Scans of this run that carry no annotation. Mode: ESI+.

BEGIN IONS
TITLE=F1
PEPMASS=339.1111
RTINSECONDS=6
105.0345 63
106.0374 5
131.0023 10
149.0591 5
163.0762 29
194.9730 5
197.0130 10
215.0249 12
253.0204 7
337.1051 100
END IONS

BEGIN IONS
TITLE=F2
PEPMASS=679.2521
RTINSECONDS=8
267.0567 1
337.1049 45
338.1082 10
365.1363 100
366.1414 22
367.1431 3
373.0783 1
391.0919 4
392.0928 2
485.0756 1
622.0185 1
END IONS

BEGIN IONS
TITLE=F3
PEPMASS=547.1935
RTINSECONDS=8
233.0786 14
234.0820 2
337.0193 1
337.1054 100
338.1083 23
339.1113 3
END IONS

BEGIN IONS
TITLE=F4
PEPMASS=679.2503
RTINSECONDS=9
243.0998 1
337.0643 3
337.1046 47
338.1071 10
365.1358 100
366.1401 24
367.1429 3
391.0844 3
485.0684 1
END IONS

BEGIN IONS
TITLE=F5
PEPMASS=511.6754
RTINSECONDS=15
126.0549 4
138.0554 19
161.0310 4
168.0656 6
186.0778 6
187.0466 5
204.0867 9
245.0522 12
263.0622 11
264.0681 3
265.0584 3
305.0760 6
321.0599 9
347.0953 3
365.1058 100
366.1089 17
367.1136 4
509.1755 26
END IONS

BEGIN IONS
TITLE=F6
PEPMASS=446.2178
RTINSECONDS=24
86.0974 52
87.1011 3
105.0347 1
121.0651 3
132.1025 100
133.1053 6
138.0565 1
144.0665 1
149.0600 15
150.0623 1
233.0798 1
END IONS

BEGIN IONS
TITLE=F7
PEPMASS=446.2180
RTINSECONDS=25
84.0811 1
86.0973 51
87.0993 4
105.0359 1
116.0712 1
130.0501 1
132.1026 100
133.1065 7
138.0554 3
147.0767 2
149.0597 15
150.0647 2
229.1217 2
230.1163 1
233.0789 2
279.0401 2
282.1310 1
END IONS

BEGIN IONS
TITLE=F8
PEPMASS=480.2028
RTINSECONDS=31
103.0566 2
120.0811 100
121.0652 4
121.0844 9
131.0497 6
149.0602 11
166.0868 91
167.0905 9
168.0942 1
END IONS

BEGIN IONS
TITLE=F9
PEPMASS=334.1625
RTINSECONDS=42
86.0970 3
105.0340 25
105.0705 8
106.0380 3
115.0506 2
122.0951 2
132.1033 2
141.1021 1
149.0602 100
150.0637 11
157.0606 5
164.1075 2
175.0737 2
191.1184 2
201.1234 2
END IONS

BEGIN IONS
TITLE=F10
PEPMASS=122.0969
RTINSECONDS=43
77.0403 25
78.0434 4
79.0555 28
80.0582 4
95.0497 37
103.0546 57
104.0581 4
105.0452 72
105.0703 100
106.0496 6
106.0747 18
END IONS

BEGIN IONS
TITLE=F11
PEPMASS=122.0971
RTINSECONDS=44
77.0398 31
79.0557 30
80.0577 3
95.0501 31
96.0535 4
103.0547 60
104.0585 9
105.0453 75
105.0704 100
106.0482 6
106.0736 14
END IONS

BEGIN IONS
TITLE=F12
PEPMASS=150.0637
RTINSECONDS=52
77.0394 19
95.0502 32
96.0375 2
96.0550 3
105.0358 100
106.0378 4
106.0490 6
END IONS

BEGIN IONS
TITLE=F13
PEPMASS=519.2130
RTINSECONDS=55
126.0555 2
132.0802 1
138.0553 4
144.0802 3
146.0608 13
159.0927 4
188.0711 100
189.0741 15
194.1190 1
204.0877 2
205.0975 24
206.1012 4
212.1292 2
230.1396 4
277.1917 1
307.2018 1
437.2405 1
467.2505 1
END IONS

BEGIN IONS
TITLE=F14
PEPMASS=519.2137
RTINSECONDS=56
126.0551 2
138.0556 4
144.0809 2
146.0606 13
155.1186 2
159.0925 3
186.0776 1
188.0712 100
189.0744 12
190.0772 1
204.0881 2
205.0978 23
206.1003 3
212.1264 2
230.1390 4
277.1919 2
307.2009 1
467.2524 1
END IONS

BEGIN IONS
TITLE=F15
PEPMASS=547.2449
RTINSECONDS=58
132.0804 2
144.0819 3
146.0610 10
147.0624 1
159.0925 5
188.0708 100
189.0741 15
204.0882 1
205.0975 27
206.1006 4
231.1691 2
233.0787 7
337.1055 48
338.1105 12
339.1092 1
END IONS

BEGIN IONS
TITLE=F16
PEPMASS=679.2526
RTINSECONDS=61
277.1870 2
307.2084 1
325.2091 2
335.1979 4
337.1055 44
338.1071 9
365.1367 100
366.0330 1
366.1394 22
367.1451 3
391.0895 2
437.2416 3
467.2547 3
END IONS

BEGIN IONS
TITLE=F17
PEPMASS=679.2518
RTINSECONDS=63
138.0565 1
305.1853 1
307.2069 2
335.2002 1
337.1053 53
338.1068 10
339.1162 2
365.0740 2
365.1360 100
366.1396 20
367.1431 4
437.2342 3
END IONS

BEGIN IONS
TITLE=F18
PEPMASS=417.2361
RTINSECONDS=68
105.0338 14
133.0620 10
143.0763 5
144.1020 100
145.1055 9
146.0607 6
149.0594 16
188.0707 27
205.0973 6
257.1869 5
283.0286 7
END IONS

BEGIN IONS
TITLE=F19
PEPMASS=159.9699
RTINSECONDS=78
77.0386 8
95.0487 6
105.0446 10
115.0544 18
117.0692 27
128.0543 7
134.0591 4
143.0738 31
144.0811 100
155.0615 8
END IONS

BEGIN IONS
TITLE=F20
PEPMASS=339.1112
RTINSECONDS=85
105.0348 28
149.0619 7
156.0758 5
163.0769 26
215.0246 6
337.1059 100
END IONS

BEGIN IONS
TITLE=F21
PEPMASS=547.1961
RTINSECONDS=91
149.0611 1
233.0789 16
234.0805 2
337.1062 100
338.1094 19
339.1093 3
END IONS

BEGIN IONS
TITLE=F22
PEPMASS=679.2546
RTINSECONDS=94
163.0758 1
243.1002 1
337.0687 4
337.1065 57
338.1095 10
365.0499 2
365.1371 100
366.1398 24
367.1444 3
END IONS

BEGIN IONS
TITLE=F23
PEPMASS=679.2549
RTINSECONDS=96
204.0853 1
243.0983 2
337.1054 52
338.1104 12
339.1108 3
365.0622 2
365.1373 100
366.0727 1
366.1419 24
367.1415 4
391.0822 2
534.2792 1
END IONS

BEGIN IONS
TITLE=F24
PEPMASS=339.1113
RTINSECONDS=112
105.0342 35
149.0602 5
163.0767 17
215.0247 10
253.0164 5
285.0666 5
337.1067 100
END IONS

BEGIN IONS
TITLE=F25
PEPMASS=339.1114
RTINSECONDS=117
105.0346 32
149.0615 5
163.0772 26
168.9989 5
197.0105 5
337.1060 100
END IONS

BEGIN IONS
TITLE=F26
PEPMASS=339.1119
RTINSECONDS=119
105.0347 36
163.0753 20
215.0262 5
337.0311 5
337.1078 100
END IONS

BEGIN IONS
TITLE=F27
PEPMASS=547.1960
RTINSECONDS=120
233.0798 16
234.0850 1
337.0166 1
337.1051 100
338.1077 19
339.1094 3
END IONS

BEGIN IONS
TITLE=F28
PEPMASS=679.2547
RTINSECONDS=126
243.0997 1
337.0435 1
337.1054 59
338.1115 12
365.1373 100
366.0729 1
366.1400 24
367.1491 3
391.0942 2
END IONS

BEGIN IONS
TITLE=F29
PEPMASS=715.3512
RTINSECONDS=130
164.1103 4
210.1125 6
245.1877 3
277.1931 4
323.1987 100
324.2019 30
325.2061 3
353.2097 10
371.2177 7
389.2316 6
390.2315 2
399.0762 2
533.2675 5
551.2834 4
552.2891 3
697.3464 5
715.3599 3
END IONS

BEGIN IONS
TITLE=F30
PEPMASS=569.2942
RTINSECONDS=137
164.1087 10
165.1116 2
196.1334 8
210.1148 6
212.1300 2
230.1381 5
245.1871 9
277.1928 6
323.1985 100
324.2009 20
325.2068 4
353.2078 9
371.2182 7
389.2307 5
390.2369 2
392.1923 2
533.2747 4
551.2873 3
END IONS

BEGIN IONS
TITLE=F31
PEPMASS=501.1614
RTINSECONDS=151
86.0973 4
110.0722 2
116.0687 3
127.0394 3
129.1029 3
143.1162 3
149.0582 3
153.0576 2
173.1294 11
185.0811 6
186.0821 3
201.1239 8
259.0677 2
261.1177 4
387.1543 3
501.1601 100
END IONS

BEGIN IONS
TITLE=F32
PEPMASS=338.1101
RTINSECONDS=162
84.0806 79
86.0980 62
105.0341 27
110.0636 29
116.0725 20
129.1034 73
130.1083 22
136.0772 23
167.1596 22
180.0785 35
185.0618 34
201.1242 33
217.1413 21
258.1477 24
270.1811 20
338.1130 100
END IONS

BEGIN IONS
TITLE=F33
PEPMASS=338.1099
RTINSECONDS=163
84.0834 28
86.0976 45
110.0683 32
120.0823 16
121.0633 16
124.0792 17
129.1035 37
130.0835 19
141.1024 25
143.1158 17
147.1130 16
149.0154 17
201.1263 23
215.0244 45
257.0684 25
338.1102 100
END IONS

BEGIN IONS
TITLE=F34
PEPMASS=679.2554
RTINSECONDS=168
126.0565 1
186.0765 2
201.1240 1
204.0868 2
213.1241 1
219.0824 2
243.1006 1
251.0539 1
337.1075 43
338.1103 11
365.0814 4
365.1379 100
366.1427 21
367.1447 4
439.1514 2
467.1423 1
679.2464 1
END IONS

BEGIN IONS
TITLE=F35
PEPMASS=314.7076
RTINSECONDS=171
70.0666 3
72.0815 1
84.0822 5
86.0978 3
95.0504 2
105.0347 40
106.0383 3
112.1131 2
129.1036 15
130.1052 2
141.1036 2
149.0609 100
150.0645 9
158.1191 3
224.1759 1
230.1508 5
254.1507 2
270.1841 3
END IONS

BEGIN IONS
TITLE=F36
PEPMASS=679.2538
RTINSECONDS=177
129.1032 1
213.1253 3
337.1058 45
338.1088 14
339.1089 2
365.0487 2
365.1385 100
366.1418 20
367.1456 2
391.0901 2
END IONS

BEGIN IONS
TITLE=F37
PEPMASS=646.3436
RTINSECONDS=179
86.0960 9
147.0789 16
149.0605 23
173.1315 20
174.1326 4
201.1254 19
213.0903 3
213.1242 21
218.1154 6
229.1222 5
283.0761 3
314.2068 3
315.1277 4
333.1435 7
337.1062 100
429.2316 5
500.2788 4
646.3456 3
END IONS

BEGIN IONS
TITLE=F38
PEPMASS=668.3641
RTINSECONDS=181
196.1346 23
227.1768 10
230.1413 12
277.1928 47
278.1966 8
279.2075 9
289.1950 8
305.1891 34
307.2031 22
317.1870 10
325.2126 10
335.1982 17
422.2680 100
423.2726 24
434.2686 28
435.2719 7
452.2784 45
453.2800 13
END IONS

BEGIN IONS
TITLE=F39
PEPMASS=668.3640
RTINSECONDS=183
164.1083 10
196.1353 30
199.1820 9
227.1769 10
230.1407 10
277.1933 65
278.1966 11
305.1874 33
307.2025 28
309.1835 12
317.1885 9
335.1989 15
392.1943 8
422.2677 100
423.2713 25
434.2680 21
452.2791 42
453.2813 11
END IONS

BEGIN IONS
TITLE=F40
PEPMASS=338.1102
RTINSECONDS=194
84.0833 48
86.0973 33
105.0365 40
110.0712 22
116.0705 20
130.0684 24
153.1419 28
163.0798 20
181.1353 20
197.0181 24
215.0263 41
252.0921 19
281.1520 21
312.2299 28
338.1097 100
END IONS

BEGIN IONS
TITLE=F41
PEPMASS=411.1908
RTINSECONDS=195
123.0572 6
130.0489 5
151.0532 17
152.1106 5
175.0525 5
189.0681 4
191.0492 4
197.0937 4
198.1137 8
217.0619 5
220.0702 5
221.0574 44
222.0581 6
234.0874 38
235.0923 5
262.0844 100
263.0810 11
280.0942 8
END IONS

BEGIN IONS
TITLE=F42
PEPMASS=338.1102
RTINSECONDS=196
70.0662 25
84.0816 21
105.0354 35
105.0694 26
107.0512 23
110.9763 29
120.0823 22
128.9878 32
130.0667 23
167.0742 26
179.0027 34
179.1199 25
208.0606 23
215.0223 45
249.1151 57
252.0912 29
281.1452 25
338.1113 100
END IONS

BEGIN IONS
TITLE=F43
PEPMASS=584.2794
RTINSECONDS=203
70.0674 3
86.0972 4
116.0710 8
162.0589 3
203.0844 2
213.1247 100
214.1281 10
231.0842 6
233.0966 3
259.0762 3
261.0938 5
267.1582 57
268.1627 12
337.1069 6
338.1116 2
344.1679 3
348.1950 2
412.1970 3
END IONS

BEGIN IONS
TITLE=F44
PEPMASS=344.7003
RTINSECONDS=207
84.0471 3
86.0992 10
105.0351 100
106.0396 9
110.0715 9
120.0803 3
122.0694 3
127.1235 3
128.1089 4
130.0642 3
137.0633 5
139.0797 3
149.0586 4
163.0767 88
164.0817 14
179.0956 3
181.0493 6
191.0375 3
END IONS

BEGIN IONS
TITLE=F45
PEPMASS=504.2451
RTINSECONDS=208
70.0663 3
86.0975 3
103.0552 4
110.0723 3
121.0655 100
122.0702 7
149.0621 5
227.1750 3
251.1825 3
286.2175 8
304.2292 4
328.1691 3
384.1849 8
406.2759 49
407.2775 20
424.2899 20
425.2942 10
504.2452 35
END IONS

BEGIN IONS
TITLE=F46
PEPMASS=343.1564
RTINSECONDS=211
84.0844 4
86.0977 63
87.0999 4
91.0546 4
105.0349 100
106.0384 9
129.1038 3
163.0769 99
164.0821 15
181.0516 4
184.1332 5
185.1680 2
199.1813 44
200.1835 4
227.1768 7
231.1724 4
END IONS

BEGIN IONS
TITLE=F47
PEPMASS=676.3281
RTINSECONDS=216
86.0978 3
116.0721 4
149.0621 3
163.0757 13
213.1251 40
214.1287 7
227.0899 3
252.0920 8
323.1342 4
337.1070 54
338.1072 6
341.2167 2
351.1260 7
352.1202 2
365.0235 4
365.1389 100
366.1414 19
464.2026 3
END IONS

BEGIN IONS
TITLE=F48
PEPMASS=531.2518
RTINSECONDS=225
86.0984 5
116.0724 10
163.0881 8
181.0507 8
182.0556 8
202.0906 6
211.0925 16
239.0855 13
267.0818 90
268.0858 9
285.0898 7
352.1721 100
353.1754 25
354.1725 7
380.1675 28
381.1709 5
495.2277 18
496.2299 6
END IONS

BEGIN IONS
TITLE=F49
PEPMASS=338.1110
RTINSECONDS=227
85.0290 30
105.0344 42
121.0656 35
130.0666 52
157.1017 30
176.0722 48
179.0032 28
233.0650 23
338.1096 100
END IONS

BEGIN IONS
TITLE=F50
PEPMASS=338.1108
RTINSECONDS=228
86.0981 37
127.1228 25
130.0645 40
149.0159 29
176.0718 59
338.1132 100
END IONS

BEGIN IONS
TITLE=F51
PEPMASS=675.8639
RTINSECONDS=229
130.0666 5
136.0772 6
143.1185 7
149.0615 6
159.0931 30
163.0757 14
201.1270 4
213.1244 14
240.1357 4
286.1431 14
337.1066 50
338.1128 8
341.2232 6
351.1370 6
365.0242 4
365.1386 100
366.1413 19
368.1608 6
END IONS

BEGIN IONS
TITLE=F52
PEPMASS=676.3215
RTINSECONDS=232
72.0826 4
86.0976 18
149.0621 3
163.0769 5
185.1665 60
186.1696 9
213.1257 4
213.1601 14
333.0661 27
334.0651 4
337.1075 22
338.1122 4
341.2196 4
365.0250 4
365.1396 100
366.1430 14
464.1672 3
676.3251 8
END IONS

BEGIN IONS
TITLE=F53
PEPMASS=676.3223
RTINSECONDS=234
86.0983 7
120.0827 3
149.0604 4
163.0774 12
185.1673 12
213.1263 3
213.1632 4
333.0660 20
334.0709 3
337.1068 39
338.1124 5
341.2215 9
347.0146 4
365.0250 8
365.1398 100
365.2220 3
366.1458 15
367.1448 4
END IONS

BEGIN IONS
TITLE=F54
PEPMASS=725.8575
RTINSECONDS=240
72.0843 6
86.0973 39
101.0721 4
149.0624 3
159.0916 3
185.1672 100
186.1696 7
213.1262 11
213.1606 28
214.1628 5
231.1733 7
333.0698 5
337.1115 3
365.1422 3
397.1514 3
446.1495 3
667.3071 3
725.8522 12
END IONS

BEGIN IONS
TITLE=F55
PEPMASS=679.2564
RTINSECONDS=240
149.0613 1
185.1657 1
213.1286 2
299.1476 1
337.1073 50
338.1081 10
339.1143 2
365.0711 2
365.1387 100
366.1423 23
367.1485 2
391.0852 1
END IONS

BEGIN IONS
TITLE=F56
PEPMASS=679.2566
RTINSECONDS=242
213.1249 2
243.1054 1
299.1422 2
337.1073 51
338.1094 10
339.1143 1
365.0273 1
365.1392 100
366.1425 20
366.1912 1
367.1423 2
462.2742 1
464.2883 3
475.1799 1
END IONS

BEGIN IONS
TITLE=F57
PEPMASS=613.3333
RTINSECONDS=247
86.0986 32
120.0819 47
129.1031 13
166.0882 92
167.0896 9
177.1041 24
201.1256 100
202.1274 14
213.1266 11
223.1101 65
224.1099 11
229.1199 52
230.1253 8
274.1068 7
276.1708 13
337.1060 8
342.2065 27
402.1976 8
END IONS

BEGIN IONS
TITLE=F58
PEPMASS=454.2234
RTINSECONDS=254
110.0733 2
116.0714 10
121.0768 2
149.0719 23
150.0763 2
156.0787 1
169.0815 29
170.0836 5
177.0673 3
197.0757 23
198.0781 3
225.0711 100
226.0741 13
227.0682 6
229.1559 5
299.1459 2
452.3159 2
END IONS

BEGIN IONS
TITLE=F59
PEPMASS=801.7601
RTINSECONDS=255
86.0990 7
120.0822 89
121.0864 8
129.1019 10
165.1035 49
166.0876 16
205.0993 5
223.1089 15
233.1674 9
242.0829 10
248.1421 11
259.1107 18
276.1364 100
277.1371 12
372.1929 5
389.2243 19
390.2241 7
801.7609 8
END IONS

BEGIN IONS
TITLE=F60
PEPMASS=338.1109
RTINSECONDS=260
105.0356 25
126.0568 17
182.1171 17
215.0273 26
336.1888 16
336.2552 43
338.1115 100
END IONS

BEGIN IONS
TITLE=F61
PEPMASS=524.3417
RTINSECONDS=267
127.0399 5
133.1011 7
147.1178 5
157.1016 4
169.0517 7
175.1506 5
179.0741 4
279.2175 4
297.2262 8
315.2324 6
337.1079 6
425.2726 100
426.2774 27
427.2854 6
443.2859 37
444.2847 13
522.3302 7
524.3428 36
END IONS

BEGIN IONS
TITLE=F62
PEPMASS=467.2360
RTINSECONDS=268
116.0711 7
121.0661 7
163.0883 21
164.0932 3
183.0974 29
184.1001 4
194.1204 9
211.0916 28
212.0933 4
212.1297 11
214.1453 9
239.0872 100
240.0907 16
241.0858 4
261.1105 3
297.2244 4
325.2148 5
465.2503 4
END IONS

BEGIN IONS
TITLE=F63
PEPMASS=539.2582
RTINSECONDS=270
116.0717 14
212.0762 82
213.0796 10
214.0745 5
246.9799 4
255.1186 100
256.1198 17
257.1190 3
283.1136 83
284.1159 19
285.1140 5
311.1090 44
312.1118 8
337.1057 3
396.2010 4
484.2597 3
536.3772 13
537.3848 8
END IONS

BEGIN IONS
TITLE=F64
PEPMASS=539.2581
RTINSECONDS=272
116.0699 9
148.0049 7
201.1276 5
212.0765 76
213.0817 9
246.9821 7
255.1189 95
255.2122 8
256.1216 11
283.1141 100
284.1143 10
311.1091 38
312.1155 5
337.1086 6
502.2607 5
520.2774 5
536.3772 9
537.3743 7
END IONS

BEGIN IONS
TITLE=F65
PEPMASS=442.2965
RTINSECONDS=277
184.1354 100
185.1394 13
186.1403 5
215.0213 6
233.0792 7
234.0861 6
247.0910 5
255.1140 6
353.2493 5
442.2941 17
END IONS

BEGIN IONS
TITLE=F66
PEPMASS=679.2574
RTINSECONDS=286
299.1414 2
337.1088 55
338.1131 13
339.1127 1
365.0023 1
365.1395 100
366.1441 27
367.1427 4
369.1972 1
END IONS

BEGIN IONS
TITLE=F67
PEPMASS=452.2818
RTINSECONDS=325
105.0366 3
149.0620 6
194.1197 100
195.1228 11
196.1324 4
215.0255 4
239.1423 11
279.2104 10
307.2055 31
308.2090 3
449.3053 4
END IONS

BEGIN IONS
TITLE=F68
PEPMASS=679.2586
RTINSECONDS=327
243.0993 1
246.9874 1
299.1430 2
337.1089 52
338.1145 11
365.1401 100
365.2310 1
366.1454 21
367.1446 2
386.3028 1
676.4587 2
677.4193 1
END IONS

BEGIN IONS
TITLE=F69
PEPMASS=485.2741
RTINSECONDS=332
103.0400 4
105.0695 3
147.1191 5
161.1323 4
162.1150 100
163.1168 6
324.1690 6
413.3098 14
414.3227 3
426.1980 11
427.3205 4
471.3128 5
END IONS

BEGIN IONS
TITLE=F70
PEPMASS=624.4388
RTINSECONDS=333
393.9751 2
413.9820 1
415.9789 2
455.9901 2
475.9999 2
477.9938 4
540.0110 10
541.0137 2
558.0237 4
622.0358 100
END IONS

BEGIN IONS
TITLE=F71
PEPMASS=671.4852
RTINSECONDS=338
337.2095 1
355.2204 13
356.2242 3
373.2311 100
374.2346 20
375.2358 3
377.2250 1
391.2416 7
392.2465 1
396.2456 1
671.4849 11
END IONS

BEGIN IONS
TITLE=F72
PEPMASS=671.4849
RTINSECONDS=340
163.0770 1
337.2071 2
353.2027 1
355.2206 12
356.2230 3
371.2184 1
373.2305 100
374.2350 17
375.2365 3
377.2275 1
391.2403 8
392.2445 1
669.3378 2
671.4883 6
END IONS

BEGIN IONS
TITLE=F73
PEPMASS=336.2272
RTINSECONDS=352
105.0354 100
149.0618 95
150.0642 42
179.0062 31
197.0143 46
215.0238 61
247.0889 52
294.2462 29
336.2245 70
END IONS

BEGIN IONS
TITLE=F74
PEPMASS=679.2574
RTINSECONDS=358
261.2233 2
335.2246 1
337.1083 48
338.1131 10
339.1136 2
365.1406 100
366.1445 23
367.1453 5
501.3611 4
502.3637 2
677.3815 1
677.4637 1
END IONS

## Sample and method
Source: Homo sapiens
Instrument: maXis
Preparation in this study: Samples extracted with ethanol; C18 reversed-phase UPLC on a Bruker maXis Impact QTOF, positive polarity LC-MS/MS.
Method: C18 RP-UPLC maXis Impact positive mode
Material: feces
Clinical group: healthy late preterm infant
